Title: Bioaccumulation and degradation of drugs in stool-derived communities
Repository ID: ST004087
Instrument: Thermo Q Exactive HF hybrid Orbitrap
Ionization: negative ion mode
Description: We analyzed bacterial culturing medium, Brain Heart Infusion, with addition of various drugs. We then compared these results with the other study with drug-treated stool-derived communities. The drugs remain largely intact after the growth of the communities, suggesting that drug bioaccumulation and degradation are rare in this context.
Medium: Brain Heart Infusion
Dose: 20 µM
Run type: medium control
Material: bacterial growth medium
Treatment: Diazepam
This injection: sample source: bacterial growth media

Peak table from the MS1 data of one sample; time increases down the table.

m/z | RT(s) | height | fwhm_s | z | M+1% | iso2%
166.034 | 167 | 4.5e5 | 3 | - | - | -
691.236 | 167 | 4.0e5 | 2 | - | - | -
224.077 | 167 | 3.9e5 | 2 | - | - | -
452.179 | 167 | 2.2e5 | 2 | - | - | -
343.162 | 167 | 2.1e5 | 5 | - | - | -
307.114 | 167 | 1.9e5 | 2 | - | - | -
168.981 | 167 | 1.7e5 | 2 | - | - | -
384.153 | 167 | 1.4e5 | 2 | - | - | -
229.083 | 167 | 1.1e6 | 3 | 1 | 10 | -
428.215 | 167 | 6.5e5 | 3 | - | - | -
320.173 | 167 | 5.6e5 | 3 | - | - | -
500.237 | 167 | 4.7e5 | 3 | - | - | -
407.168 | 167 | 4.1e5 | 7 | 1 | 25 | -
421.142 | 167 | 2.5e5 | 2 | - | - | -
385.257 | 167 | 2.5e5 | 3 | - | - | -
421.246 | 167 | 2.0e5 | 2 | - | - | -
444.174 | 167 | 2.0e5 | 2 | - | - | -
75.525 | 167 | 1.7e5 | 2 | - | - | -
517.214 | 167 | 1.2e6 | 2 | 1 | 28 | -
387.189 | 167 | 9.5e5 | 2 | - | - | -
87.008 | 167 | 7.4e5 | 3 | - | - | -
263.071 | 167 | 5.4e5 | 3 | - | - | -
338.184 | 167 | 4.7e5 | 3 | - | - | -
353.183 | 167 | 4.3e5 | 2 | - | - | -
216.052 | 167 | 3.1e5 | 7 | - | - | -
571.274 | 167 | 1.9e5 | 3 | - | - | -
278.088 | 167 | 1.9e5 | 2 | - | - | -
339.087 | 167 | 1.6e5 | 2 | - | - | -
75.526 | 167 | 1.6e5 | 2 | - | - | -
253.131 | 168 | 1.2e6 | 2 | - | - | -
504.148 | 168 | 1.1e6 | 4 | 1 | 22 | -
100.933 | 168 | 1.1e6 | 4 | - | - | -
188.104 | 168 | 6.3e5 | 2 | - | - | -
431.179 | 168 | 5.6e5 | 4 | 1 | 30 | -
287.136 | 168 | 3.9e5 | 4 | - | - | -
180.981 | 168 | 3.7e5 | 3 | - | - | -
369.043 | 168 | 3.7e5 | 2 | - | - | -
180.077 | 168 | 3.1e5 | 2 | - | - | -
278.125 | 168 | 2.5e5 | 3 | - | - | -
264.109 | 168 | 2.4e5 | 4 | - | - | -
105.031 | 168 | 2.4e5 | 2 | - | - | -
101.071 | 168 | 2.1e5 | 2 | - | - | -
364.119 | 168 | 1.6e5 | 2 | - | - | -
546.243 | 168 | 1.5e5 | 3 | - | - | -
329.147 | 168 | 1.4e5 | 2 | - | - | -
74.024 | 168 | 1.4e6 | 2 | - | - | -
373.173 | 168 | 1.4e6 | 4 | 1 | 16 | -
499.253 | 168 | 1.4e6 | 2 | 1 | 21 | -
392.114 | 168 | 1.2e6 | 2 | - | - | -
290.136 | 168 | 9.9e5 | 2 | - | - | -
304.152 | 168 | 8.2e5 | 2 | - | - | -
72.008 | 168 | 6.9e5 | 2 | - | - | -
429.199 | 168 | 6.3e5 | 2 | - | - | -
549.088 | 168 | 4.0e5 | 2 | - | - | -
406.183 | 168 | 3.3e5 | 3 | - | - | -
447.210 | 168 | 3.0e5 | 3 | - | - | -
303.083 | 168 | 2.8e5 | 2 | - | - | -
331.178 | 168 | 2.1e5 | 2 | - | - | -
306.083 | 168 | 1.9e5 | 2 | - | - | -
165.075 | 168 | 1.8e5 | 12 | - | - | -
344.147 | 168 | 1.6e5 | 2 | - | - | -
403.149 | 169 | 1.2e6 | 2 | - | - | -
246.109 | 169 | 7.7e5 | 4 | - | - | -
546.735 | 169 | 7.1e5 | 2 | 2 | 73 | -
586.285 | 169 | 6.0e5 | 2 | - | - | -
95.024 | 169 | 5.5e5 | 2 | - | - | -
238.987 | 169 | 5.5e5 | 3 | - | - | -
145.551 | 169 | 5.0e5 | 2 | - | - | -
146.542 | 169 | 4.9e5 | 2 | - | - | -
604.248 | 169 | 4.5e5 | 4 | - | - | -
399.054 | 169 | 4.2e5 | 2 | - | - | -
295.094 | 169 | 3.7e5 | 2 | - | - | -
182.996 | 169 | 3.6e5 | 3 | - | - | -
502.216 | 169 | 3.6e5 | 3 | - | - | -
445.194 | 169 | 3.5e5 | 2 | - | - | -
345.050 | 169 | 2.8e5 | 2 | - | - | -
474.221 | 169 | 2.4e5 | 4 | - | - | -
210.007 | 169 | 2.2e5 | 2 | - | - | -
390.152 | 169 | 1.8e5 | 3 | - | - | -
147.042 | 169 | 1.2e6 | 2 | - | - | -
183.970 | 169 | 1.0e6 | 2 | - | - | -
297.086 | 169 | 8.4e5 | 2 | - | - | -
195.992 | 169 | 7.7e5 | 2 | - | - | -
279.018 | 169 | 6.9e5 | 2 | - | - | -
293.099 | 169 | 6.8e5 | 2 | - | - | -
389.168 | 169 | 6.4e5 | 4 | - | - | -
629.309 | 169 | 6.1e5 | 2 | - | - | -
88.987 | 169 | 5.7e5 | 3 | - | - | -
383.114 | 169 | 5.5e5 | 2 | - | - | -
315.081 | 169 | 5.4e5 | 2 | - | - | -
85.028 | 169 | 5.0e5 | 5 | - | - | -
365.157 | 169 | 4.5e5 | 3 | - | - | -
405.071 | 169 | 3.9e5 | 2 | - | - | -
132.042 | 169 | 3.6e5 | 2 | - | - | -
419.131 | 169 | 3.5e5 | 2 | - | - | -
94.994 | 169 | 2.4e5 | 4 | - | - | -
268.050 | 169 | 2.3e5 | 2 | - | - | -
330.094 | 169 | 2.1e5 | 2 | - | - | -
272.125 | 169 | 2.0e5 | 5 | - | - | -
248.041 | 169 | 1.6e5 | 5 | - | - | -
280.104 | 169 | 1.4e6 | 3 | 1 | 12 | -
220.082 | 169 | 1.1e6 | 2 | - | - | -
417.163 | 169 | 1.1e6 | 2 | 1 | 15 | -
138.984 | 169 | 1.0e6 | 2 | - | - | -
374.169 | 169 | 7.7e5 | 2 | - | - | -
201.981 | 169 | 5.6e5 | 2 | - | - | -
393.995 | 169 | 4.5e5 | 2 | - | - | -
289.067 | 169 | 3.8e5 | 3 | - | - | -
676.307 | 169 | 3.3e5 | 2 | - | - | -
335.146 | 169 | 3.2e5 | 3 | - | - | -
262.057 | 169 | 2.7e5 | 11 | - | - | -
573.253 | 169 | 2.7e5 | 2 | - | - | -
261.073 | 169 | 2.6e5 | 3 | - | - | -
387.236 | 169 | 2.4e5 | 2 | - | - | -
71.013 | 169 | 1.7e5 | 6 | - | - | -
296.027 | 169 | 1.5e5 | 3 | - | - | -
296.088 | 169 | 1.5e5 | 3 | - | - | -
237.061 | 169 | 1.5e5 | 3 | - | - | -
239.077 | 170 | 1.4e6 | 2 | - | - | -
258.110 | 170 | 7.2e5 | 2 | - | - | -
129.019 | 170 | 6.3e5 | 5 | - | - | -
345.142 | 170 | 5.6e5 | 5 | - | - | -
602.196 | 170 | 5.1e5 | 2 | - | - | -
443.080 | 170 | 3.6e5 | 2 | - | - | -
98.024 | 170 | 2.9e5 | 7 | - | - | -
299.136 | 170 | 2.1e5 | 3 | - | - | -
391.184 | 170 | 2.1e5 | 3 | - | - | -
253.056 | 170 | 1.9e5 | 5 | - | - | -
507.231 | 170 | 1.6e5 | 4 | - | - | -
261.109 | 170 | 1.4e5 | 5 | - | - | -
174.088 | 170 | 1.2e6 | 2 | - | - | -
456.210 | 170 | 8.7e5 | 2 | - | - | -
193.035 | 170 | 8.3e5 | 4 | - | - | -
337.125 | 170 | 4.2e5 | 3 | - | - | -
711.405 | 170 | 2.9e5 | 2 | - | - | -
357.226 | 170 | 2.5e5 | 4 | - | - | -
199.072 | 170 | 2.1e5 | 1 | - | - | -
368.194 | 170 | 1.5e5 | 2 | - | - | -
318.131 | 171 | 1.5e6 | 3 | 1 | 14 | -
523.325 | 171 | 1.3e6 | 3 | 1 | 26 | -
393.152 | 171 | 1.1e6 | 4 | - | - | -
343.210 | 171 | 8.9e5 | 2 | - | - | -
202.083 | 171 | 8.3e5 | 2 | - | - | -
308.099 | 171 | 7.4e5 | 3 | - | - | -
276.120 | 171 | 6.9e5 | 3 | - | - | -
329.219 | 171 | 4.6e5 | 5 | - | - | -
324.168 | 171 | 4.4e5 | 3 | - | - | -
121.029 | 171 | 3.8e5 | 39 | - | - | -
190.035 | 171 | 2.6e5 | 4 | - | - | -
291.120 | 171 | 2.5e5 | 2 | - | - | -
315.204 | 171 | 1.1e6 | 3 | - | - | -
171.006 | 171 | 1.1e6 | 2 | - | - | -
144.923 | 171 | 6.6e5 | 5 | - | - | -
343.235 | 171 | 2.8e5 | 4 | - | - | -
415.184 | 171 | 2.0e5 | 2 | - | - | -
423.152 | 171 | 1.9e5 | 2 | - | - | -
500.284 | 171 | 1.6e5 | 2 | - | - | -
210.991 | 171 | 1.1e6 | 2 | - | - | -
559.199 | 171 | 5.3e5 | 2 | - | - | -
511.098 | 171 | 4.9e5 | 2 | - | - | -
701.274 | 171 | 4.5e5 | 1 | - | - | -
385.173 | 171 | 3.6e5 | 2 | - | - | -
601.212 | 171 | 3.4e5 | 2 | - | - | -
513.123 | 171 | 2.9e5 | 2 | - | - | -
589.210 | 172 | 1.2e6 | 2 | 1 | 27 | -
377.086 | 172 | 1.1e6 | 2 | - | - | -
545.184 | 172 | 9.5e5 | 2 | 1 | 21 | -
547.227 | 172 | 8.9e5 | 3 | 2 | 53 | -
729.232 | 172 | 7.1e5 | 2 | - | - | -
459.045 | 172 | 6.0e5 | 2 | - | - | -
96.778 | 172 | 4.5e5 | 2 | - | - | -
415.231 | 172 | 4.4e5 | 3 | - | - | -
473.163 | 172 | 3.7e5 | 2 | - | - | -
379.083 | 172 | 3.6e5 | 2 | - | - | -
96.780 | 172 | 3.6e5 | 2 | - | - | -
166.062 | 172 | 2.3e5 | 2 | - | - | -
358.173 | 172 | 2.3e5 | 2 | - | - | -
592.210 | 172 | 2.2e5 | 2 | - | - | -
122.072 | 172 | 2.1e5 | 3 | - | - | -
499.180 | 172 | 2.0e5 | 3 | - | - | -
475.130 | 172 | 1.8e5 | 2 | - | - | -
576.253 | 172 | 1.7e5 | 2 | - | - | -
441.034 | 172 | 1.5e5 | 2 | - | - | -
532.188 | 172 | 1.4e5 | 2 | - | - | -
341.109 | 172 | 1.4e6 | 2 | 1 | 13 | -
431.104 | 172 | 1.1e6 | 3 | 1 | 19 | -
558.216 | 172 | 8.6e5 | 2 | - | - | -
722.301 | 172 | 7.2e5 | 2 | 1 | 31 | -
228.064 | 172 | 6.3e5 | 3 | - | - | -
250.093 | 172 | 4.9e5 | 5 | - | - | -
598.285 | 172 | 4.9e5 | 2 | - | - | -
414.200 | 172 | 4.3e5 | 2 | - | - | -
401.168 | 172 | 4.3e5 | 2 | - | - | -
167.997 | 172 | 3.5e5 | 2 | - | - | -
173.926 | 172 | 2.9e5 | 4 | - | - | -
311.038 | 172 | 2.6e5 | 2 | - | - | -
320.146 | 172 | 2.4e5 | 2 | - | - | -
168.042 | 172 | 2.2e5 | 3 | - | - | -
166.965 | 172 | 1.9e5 | 3 | - | - | -
589.682 | 172 | 1.4e5 | 2 | - | - | -
